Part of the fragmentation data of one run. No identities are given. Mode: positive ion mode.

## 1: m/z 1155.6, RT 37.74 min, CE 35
477.6, 130
794.7, 201
799.4, 304
807.0, 131
910.5, 188
922.0, 149
926.6, 345
990.1, 999
993.6, 266
1009.7, 344
1045.3, 411
1063.2, 392
1091.3, 155
1091.9, 392
1097.7, 257
1112.3, 448
1118.7, 143
1122.7, 181

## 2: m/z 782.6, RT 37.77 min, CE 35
353.1, 50
443.5, 17
472.0, 34
502.5, 225
520.4, 162
594.5, 24
597.3, 63
598.5, 171
599.7, 135
602.4, 23
641.6, 31
681.2, 45
696.7, 25
722.3, 999
723.4, 477
746.2, 42
764.4, 95
765.6, 34

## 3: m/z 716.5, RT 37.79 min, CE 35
575.5, 999
698.4, 13

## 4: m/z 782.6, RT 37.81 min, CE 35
433.8, 33
446.3, 43
461.0, 32
500.2, 29
502.6, 315
520.6, 139
544.0, 42
565.5, 27
576.6, 74
584.7, 45
598.6, 206
599.6, 107
675.7, 44
679.0, 42
721.4, 117
722.5, 999
723.4, 455
764.2, 53

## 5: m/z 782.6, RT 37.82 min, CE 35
370.1, 177
443.3, 161
471.5, 266
502.5, 894
503.5, 820
520.3, 812
575.6, 156
600.6, 506
611.5, 273
696.0, 153
697.9, 318
707.6, 156
721.7, 218
722.7, 177
723.4, 926
724.5, 706
737.6, 301
765.3, 999

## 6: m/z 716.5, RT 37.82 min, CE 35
575.6, 999
698.5, 12

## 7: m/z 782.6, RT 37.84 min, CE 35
321.4, 22
447.6, 38
502.5, 374
510.5, 19
520.5, 189
597.5, 60
598.5, 241
599.5, 119
607.1, 33
619.5, 21
684.4, 22
696.9, 27
701.1, 24
721.9, 304
722.5, 999
723.5, 471
753.5, 46
764.6, 23

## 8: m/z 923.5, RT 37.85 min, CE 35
353.3, 27
365.4, 27
405.4, 261
423.3, 999
441.2, 57
465.3, 30
549.0, 136
566.4, 115
567.2, 492
581.4, 726
585.2, 26
599.4, 247
725.1, 828
743.0, 219
749.4, 27
801.6, 29
827.3, 31
905.5, 61

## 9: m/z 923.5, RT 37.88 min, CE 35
365.5, 31
405.5, 131
423.4, 583
441.2, 53
549.2, 69
567.0, 494
581.3, 515
585.0, 67
599.2, 138
617.1, 11
725.1, 999
742.1, 31
743.0, 336
760.8, 57

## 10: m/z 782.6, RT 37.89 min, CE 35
365.7, 22
453.2, 21
483.0, 18
502.6, 252
519.8, 19
520.6, 214
525.6, 41
577.7, 19
594.7, 20
598.6, 134
599.7, 102
623.3, 19
684.7, 18
704.2, 27
721.6, 175
722.4, 999
723.4, 224
764.7, 31

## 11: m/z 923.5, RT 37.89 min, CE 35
405.5, 163
423.3, 999
424.5, 57
441.7, 40
549.0, 114
566.4, 39
567.0, 572
568.2, 74
581.4, 773
582.3, 82
585.0, 76
599.3, 150
600.2, 39
725.1, 898
726.2, 188
743.0, 212
761.0, 44
839.3, 44

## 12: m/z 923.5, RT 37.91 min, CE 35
365.4, 37
404.8, 14
405.4, 129
423.4, 635
441.3, 62
548.5, 11
549.3, 85
567.0, 586
581.4, 569
584.9, 75
585.5, 14
599.4, 142
724.5, 63
725.1, 999
742.5, 107
743.1, 303
760.4, 23
761.0, 44

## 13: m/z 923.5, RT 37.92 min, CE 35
365.3, 45
405.5, 207
423.4, 956
424.4, 96
441.4, 74
549.0, 59
566.9, 768
568.1, 46
581.3, 742
582.4, 122
584.9, 74
599.3, 174
725.1, 999
726.1, 83
742.3, 22
743.0, 300
744.0, 37
760.9, 38

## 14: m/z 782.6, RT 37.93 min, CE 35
283.5, 34
312.1, 33
363.4, 23
479.3, 23
502.5, 105
520.4, 186
584.5, 35
597.7, 86
598.6, 176
599.5, 158
619.9, 27
655.9, 27
683.2, 39
722.3, 999
723.4, 166
737.8, 27
739.1, 25
764.5, 88

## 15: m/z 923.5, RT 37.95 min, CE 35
365.4, 36
405.4, 168
423.4, 659
441.2, 53
549.1, 68
566.4, 74
567.0, 469
581.5, 601
584.4, 17
585.1, 65
599.4, 130
725.1, 999
742.4, 66
743.1, 273
760.9, 42

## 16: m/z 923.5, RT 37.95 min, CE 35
365.4, 45
405.4, 215
423.3, 950
441.2, 72
548.5, 19
549.2, 83
566.4, 100
567.0, 555
581.4, 726
584.9, 125
598.9, 47
599.5, 130
724.5, 72
725.1, 999
742.5, 51
743.1, 254
761.0, 32
905.3, 17

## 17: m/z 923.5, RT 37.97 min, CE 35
405.3, 179
406.9, 282
423.4, 999
424.5, 413
425.4, 559
551.3, 176
568.0, 568
569.0, 333
581.4, 202
582.5, 520
583.5, 948
600.2, 275
601.4, 379
725.5, 297
726.4, 432
727.3, 683
745.0, 409
907.4, 456

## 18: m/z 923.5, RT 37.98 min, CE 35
365.4, 31
405.4, 170
423.3, 752
441.4, 51
549.2, 63
567.0, 550
581.3, 627
582.3, 15
585.1, 69
599.3, 159
617.6, 13
725.1, 999
743.0, 306
760.7, 35
761.3, 14

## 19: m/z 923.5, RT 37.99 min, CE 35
365.4, 36
405.4, 202
423.4, 854
441.3, 60
548.6, 13
549.2, 74
566.5, 99
567.1, 477
581.3, 646
584.4, 24
585.1, 54
599.3, 156
617.3, 11
725.1, 999
742.5, 50
743.2, 266
760.9, 40
905.1, 12

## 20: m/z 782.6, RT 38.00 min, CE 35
470.3, 20
502.4, 254
519.3, 33
520.5, 166
576.5, 44
597.9, 22
598.6, 137
599.5, 91
604.6, 42
655.8, 24
668.4, 29
721.8, 246
722.5, 999
723.5, 352
737.7, 27
763.8, 57
764.7, 54
773.2, 31

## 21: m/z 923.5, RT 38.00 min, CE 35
407.4, 141
423.2, 519
424.3, 804
425.3, 420
442.4, 158
568.1, 683
569.0, 556
581.3, 400
582.5, 999
583.4, 587
725.4, 184
726.2, 319
727.3, 863
744.0, 169
745.1, 173
763.5, 117
907.1, 359
908.2, 218

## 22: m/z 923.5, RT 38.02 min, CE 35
365.4, 38
403.5, 11
405.4, 160
423.3, 801
441.2, 67
549.1, 82
566.9, 586
581.4, 646
584.9, 79
599.3, 124
617.3, 10
725.1, 999
742.4, 63
743.1, 238
760.7, 28

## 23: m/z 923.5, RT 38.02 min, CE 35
365.4, 43
405.5, 193
423.4, 952
441.2, 74
548.5, 13
549.3, 58
563.6, 13
567.0, 608
567.7, 22
581.3, 701
585.1, 80
599.4, 215
617.1, 13
725.1, 999
726.0, 13
742.5, 56
743.2, 255
761.1, 32

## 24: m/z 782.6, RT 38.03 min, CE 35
451.5, 28
501.9, 26
502.5, 132
503.5, 23
520.3, 105
525.5, 23
576.7, 14
597.2, 25
598.5, 126
599.6, 90
670.7, 25
722.4, 999
723.4, 257
736.5, 13
739.3, 13
763.6, 13
764.6, 44
767.9, 13

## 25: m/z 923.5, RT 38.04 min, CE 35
407.6, 373
423.4, 375
424.6, 999
425.6, 282
442.2, 252
568.1, 652
569.1, 432
581.2, 420
582.4, 518
583.5, 791
586.2, 227
725.1, 251
726.1, 962
727.2, 998
743.8, 228
744.8, 354
745.5, 340
907.5, 470

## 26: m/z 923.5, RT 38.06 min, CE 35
365.5, 41
405.4, 163
423.3, 723
441.3, 57
549.3, 66
566.5, 139
567.2, 422
581.3, 623
584.9, 60
598.7, 18
599.4, 181
617.3, 13
725.1, 999
742.4, 41
743.1, 244
760.9, 40

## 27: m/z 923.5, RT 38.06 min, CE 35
405.5, 363
423.4, 999
424.4, 291
441.3, 67
550.1, 56
567.0, 736
568.1, 342
581.4, 910
582.4, 292
585.3, 112
599.3, 218
600.4, 91
724.6, 155
725.2, 769
726.1, 446
742.4, 95
743.2, 219
744.0, 59

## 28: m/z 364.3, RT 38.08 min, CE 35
107.1, 14
121.2, 28
135.1, 27
149.1, 28
163.3, 12
305.4, 999
346.2, 10

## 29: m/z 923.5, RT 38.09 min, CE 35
365.4, 39
405.4, 150
423.3, 735
441.3, 71
451.6, 14
548.7, 38
549.3, 52
563.6, 10
567.0, 548
581.5, 584
585.0, 62
598.8, 22
599.4, 141
725.1, 999
725.9, 17
742.1, 43
743.0, 279
761.1, 26

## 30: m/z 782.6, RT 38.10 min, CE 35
437.3, 20
501.8, 37
502.6, 255
520.3, 175
525.8, 20
565.7, 34
581.4, 22
585.7, 30
588.6, 26
598.5, 167
599.5, 65
653.3, 19
684.8, 33
705.4, 17
722.4, 999
723.4, 302
750.7, 24
763.6, 49

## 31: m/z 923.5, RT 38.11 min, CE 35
405.4, 169
423.3, 749
424.4, 270
441.0, 88
497.5, 55
566.6, 277
567.2, 329
568.2, 59
581.4, 695
582.4, 193
585.1, 119
599.3, 96
600.1, 99
725.1, 999
726.1, 206
742.9, 150
743.5, 111
744.3, 54

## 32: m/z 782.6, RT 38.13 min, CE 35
241.2, 17
353.3, 24
467.2, 19
501.5, 28
502.3, 189
520.4, 184
525.5, 20
585.7, 53
598.4, 130
599.7, 70
602.7, 19
641.8, 21
670.7, 18
721.6, 81
722.5, 999
723.5, 244
737.5, 21
764.6, 48

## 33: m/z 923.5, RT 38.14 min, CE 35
363.4, 37
405.3, 335
407.3, 37
423.4, 998
441.2, 76
497.3, 37
549.1, 85
567.0, 669
581.5, 999
584.9, 74
599.5, 231
725.1, 911
742.4, 38
743.1, 217
761.0, 52
838.3, 36
841.3, 42
905.0, 52

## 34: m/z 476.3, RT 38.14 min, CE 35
335.3, 999
458.2, 39

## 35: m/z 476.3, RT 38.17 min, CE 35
335.3, 999
458.3, 43

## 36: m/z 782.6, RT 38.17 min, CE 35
263.4, 17
272.4, 33
469.2, 15
482.1, 32
501.3, 29
502.4, 251
520.4, 191
526.4, 28
598.1, 101
598.8, 42
599.6, 47
696.7, 14
710.4, 30
720.7, 23
722.4, 999
723.4, 153
736.9, 21
738.3, 25

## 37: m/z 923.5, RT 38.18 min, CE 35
325.2, 38
365.4, 41
405.5, 203
423.3, 819
441.3, 100
549.3, 91
566.4, 82
567.0, 384
581.3, 856
585.1, 62
598.7, 43
599.3, 214
655.2, 34
725.1, 999
742.9, 250
838.3, 30
865.5, 29
905.4, 34

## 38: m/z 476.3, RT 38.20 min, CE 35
335.3, 999
336.3, 142
458.3, 40

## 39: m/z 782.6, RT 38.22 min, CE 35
461.3, 230
465.6, 179
502.5, 999
503.4, 932
520.3, 393
521.6, 218
586.4, 178
599.6, 367
600.5, 184
603.6, 252
623.6, 250
697.7, 193
723.2, 796
724.6, 987
729.6, 378
737.3, 322
739.5, 189
765.2, 390

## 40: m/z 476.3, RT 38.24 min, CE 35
335.3, 999
458.2, 49

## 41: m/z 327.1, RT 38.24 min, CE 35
241.2, 90
253.1, 24
254.1, 21
268.2, 30
269.2, 423
270.2, 44
271.2, 178
281.1, 29
282.1, 49
283.1, 61
297.2, 999
298.1, 126
299.2, 55
309.3, 57
311.2, 71
312.2, 226
313.3, 23
327.2, 44

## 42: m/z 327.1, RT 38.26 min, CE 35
241.2, 91
268.1, 29
269.2, 428
270.2, 88
271.3, 188
281.2, 43
282.2, 48
283.1, 56
284.2, 27
297.2, 999
298.2, 177
299.2, 59
309.3, 62
310.5, 26
311.1, 73
312.1, 238
313.2, 49
327.2, 56

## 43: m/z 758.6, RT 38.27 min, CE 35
257.3, 113
469.7, 135
478.3, 126
496.6, 524
502.7, 743
528.2, 135
559.5, 152
573.3, 267
600.6, 999
610.8, 111
617.1, 321
623.7, 115
660.7, 261
675.3, 122
676.6, 149
711.8, 345
722.7, 222
740.4, 207

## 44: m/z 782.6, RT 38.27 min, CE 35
415.2, 34
467.3, 36
469.4, 19
502.4, 244
520.4, 290
543.5, 33
585.0, 40
597.7, 32
598.6, 197
599.6, 107
669.7, 25
684.7, 34
721.8, 311
722.5, 999
723.6, 363
763.4, 45
764.3, 55
772.7, 24

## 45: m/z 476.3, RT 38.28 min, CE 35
335.3, 999
458.3, 44

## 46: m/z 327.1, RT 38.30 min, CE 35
241.1, 82
253.1, 28
269.1, 406
270.3, 75
271.2, 154
272.4, 29
281.2, 40
282.1, 48
283.2, 84
284.2, 25
297.2, 999
298.2, 190
299.2, 76
309.3, 64
311.2, 66
312.1, 237
313.2, 44
327.3, 53

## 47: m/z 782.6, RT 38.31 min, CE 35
502.6, 279
520.4, 197
525.5, 39
548.5, 31
585.8, 38
598.6, 94
599.6, 121
604.3, 27
678.4, 32
683.5, 29
721.7, 119
722.5, 999
723.4, 229
735.9, 58
738.4, 30
746.7, 23
763.5, 57
774.2, 45

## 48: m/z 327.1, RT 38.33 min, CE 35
241.1, 108
253.2, 38
254.1, 27
269.1, 455
270.1, 71
271.2, 169
272.3, 21
281.1, 46
282.1, 61
283.2, 83
297.1, 999
298.1, 214
299.2, 80
309.1, 87
311.3, 101
312.2, 239
313.2, 33
327.3, 56

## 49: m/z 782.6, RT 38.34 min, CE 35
502.5, 544
504.5, 61
512.6, 49
520.4, 239
577.6, 67
598.7, 102
599.6, 145
610.1, 42
656.8, 87
680.6, 59
721.5, 166
722.3, 999
722.9, 210
723.5, 331
741.0, 53
743.7, 49
763.6, 68
764.3, 56

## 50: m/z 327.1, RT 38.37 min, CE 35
241.3, 77
253.1, 27
254.1, 22
268.5, 49
269.2, 362
270.2, 34
271.1, 149
281.2, 39
282.2, 54
283.2, 51
297.1, 999
298.1, 125
299.2, 60
309.3, 81
311.3, 91
312.2, 200
313.3, 22
327.3, 35

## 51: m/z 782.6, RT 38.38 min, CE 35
323.9, 26
383.2, 22
502.5, 137
520.4, 170
522.5, 24
584.5, 23
585.7, 24
597.8, 35
598.6, 48
599.6, 48
685.0, 21
692.6, 33
721.2, 30
722.4, 999
723.5, 256
739.5, 20
764.5, 129
772.8, 25

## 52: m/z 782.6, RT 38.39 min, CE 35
453.3, 241
502.5, 683
503.6, 999
520.5, 679
521.4, 417
559.3, 305
583.3, 230
586.7, 248
601.9, 271
611.6, 411
629.6, 234
683.3, 346
695.5, 235
709.2, 341
723.2, 341
724.4, 934
737.3, 588
765.2, 415

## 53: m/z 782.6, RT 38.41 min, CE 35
502.3, 333
503.3, 47
504.6, 27
510.6, 38
520.5, 217
540.5, 21
552.5, 30
585.2, 24
597.9, 33
598.6, 167
599.7, 79
602.5, 24
639.0, 20
721.9, 156
722.5, 999
723.4, 480
735.9, 49
764.4, 25

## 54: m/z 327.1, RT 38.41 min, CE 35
241.2, 68
253.2, 27
268.2, 28
269.2, 391
270.2, 37
271.2, 176
281.3, 38
282.3, 58
283.2, 55
297.2, 999
298.2, 109
299.3, 60
308.5, 42
309.4, 182
311.2, 57
312.1, 216
313.2, 20
327.2, 42

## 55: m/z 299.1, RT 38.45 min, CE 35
243.2, 115
271.1, 999

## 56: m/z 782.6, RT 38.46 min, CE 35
409.5, 178
431.3, 128
502.4, 491
503.5, 149
520.4, 328
521.5, 657
585.5, 110
599.4, 453
611.9, 204
670.9, 200
678.4, 110
685.5, 241
697.6, 154
723.3, 525
724.6, 999
747.6, 111
751.8, 276
765.0, 114

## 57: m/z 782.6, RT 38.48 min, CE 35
332.2, 25
461.4, 27
478.6, 28
502.5, 623
519.4, 55
520.4, 236
577.6, 37
584.5, 29
585.8, 61
598.6, 127
599.5, 76
612.7, 25
642.0, 53
721.3, 44
722.4, 999
723.4, 438
739.7, 41
748.1, 27

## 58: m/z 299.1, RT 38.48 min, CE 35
243.2, 125
271.1, 999

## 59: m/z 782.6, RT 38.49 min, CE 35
255.3, 231
337.7, 165
352.9, 187
456.5, 192
502.4, 999
503.5, 451
520.5, 686
521.3, 397
593.3, 156
600.0, 283
609.9, 253
621.7, 272
627.3, 154
723.7, 754
724.5, 945
747.3, 585
764.9, 251
765.6, 259

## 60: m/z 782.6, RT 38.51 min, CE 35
327.5, 22
496.4, 19
499.4, 20
502.4, 300
520.5, 192
552.4, 15
576.7, 27
584.6, 31
597.5, 27
598.5, 127
599.6, 94
654.6, 21
722.5, 999
723.6, 308
746.5, 22
759.7, 19
764.4, 67
765.3, 22

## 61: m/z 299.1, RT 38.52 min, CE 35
243.2, 122
271.2, 999

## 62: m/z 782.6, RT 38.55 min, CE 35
458.2, 28
472.5, 29
502.5, 262
520.6, 177
525.4, 51
552.5, 40
585.7, 39
598.6, 165
599.7, 64
625.7, 28
636.2, 30
719.4, 42
721.8, 457
722.5, 999
723.5, 369
735.5, 22
738.8, 36
764.6, 131

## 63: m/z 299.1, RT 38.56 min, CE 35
243.2, 128
271.2, 999
281.2, 17

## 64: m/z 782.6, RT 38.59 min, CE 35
317.1, 166
455.2, 274
497.4, 375
502.5, 603
503.5, 999
520.8, 587
586.8, 202
600.7, 176
603.5, 185
621.4, 493
649.5, 357
685.6, 267
695.5, 290
697.8, 205
716.9, 168
723.0, 700
724.1, 375
765.4, 289

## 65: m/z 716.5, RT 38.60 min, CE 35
575.5, 999

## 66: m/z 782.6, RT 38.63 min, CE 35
255.1, 233
453.2, 190
502.3, 613
503.6, 405
520.4, 651
521.5, 676
527.2, 167
585.7, 167
600.4, 391
621.5, 522
698.3, 523
723.6, 999
724.5, 583
738.9, 202
740.1, 171
747.8, 204
751.6, 234
765.3, 533

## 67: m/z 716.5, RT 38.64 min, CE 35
575.5, 999
698.4, 16

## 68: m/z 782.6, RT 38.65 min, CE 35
476.0, 50
502.3, 102
520.4, 300
551.6, 33
584.9, 49
598.0, 72
598.7, 168
599.6, 75
681.8, 33
721.7, 291
722.5, 999
723.7, 163
743.9, 67
746.5, 59
751.8, 37
763.2, 50
764.4, 91
772.7, 36

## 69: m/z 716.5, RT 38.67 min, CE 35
575.5, 999
698.4, 13

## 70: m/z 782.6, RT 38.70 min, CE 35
377.4, 210
426.4, 279
464.2, 251
502.5, 999
503.7, 472
520.1, 659
521.1, 231
585.9, 194
586.9, 246
603.5, 353
621.6, 491
625.3, 210
662.3, 223
697.8, 211
722.8, 289
723.5, 619
724.8, 582
765.6, 353

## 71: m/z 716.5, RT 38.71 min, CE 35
575.5, 999
698.5, 12

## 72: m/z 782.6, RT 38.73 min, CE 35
370.2, 22
478.4, 32
502.5, 391
520.5, 303
535.2, 23
592.5, 28
598.7, 152
599.6, 99
642.7, 29
668.7, 26
670.4, 26
681.4, 23
721.8, 383
722.5, 999
723.4, 317
740.6, 20
764.2, 38
764.8, 49

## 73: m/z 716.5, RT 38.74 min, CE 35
575.5, 999

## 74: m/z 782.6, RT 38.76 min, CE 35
376.2, 27
448.2, 58
500.2, 35
502.4, 242
503.5, 25
520.6, 96
525.3, 35
598.7, 92
599.6, 136
646.3, 37
700.6, 66
702.7, 43
720.0, 29
721.4, 146
722.5, 999
723.5, 300
746.2, 27
764.7, 48

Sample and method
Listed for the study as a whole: Medicago truncatula, blank sample
MS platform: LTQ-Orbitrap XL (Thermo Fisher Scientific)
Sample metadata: tissue: shoot; cultivar: Jemalong A17; organism: Medicago truncatula; treatment: Unlabeled
Dataset: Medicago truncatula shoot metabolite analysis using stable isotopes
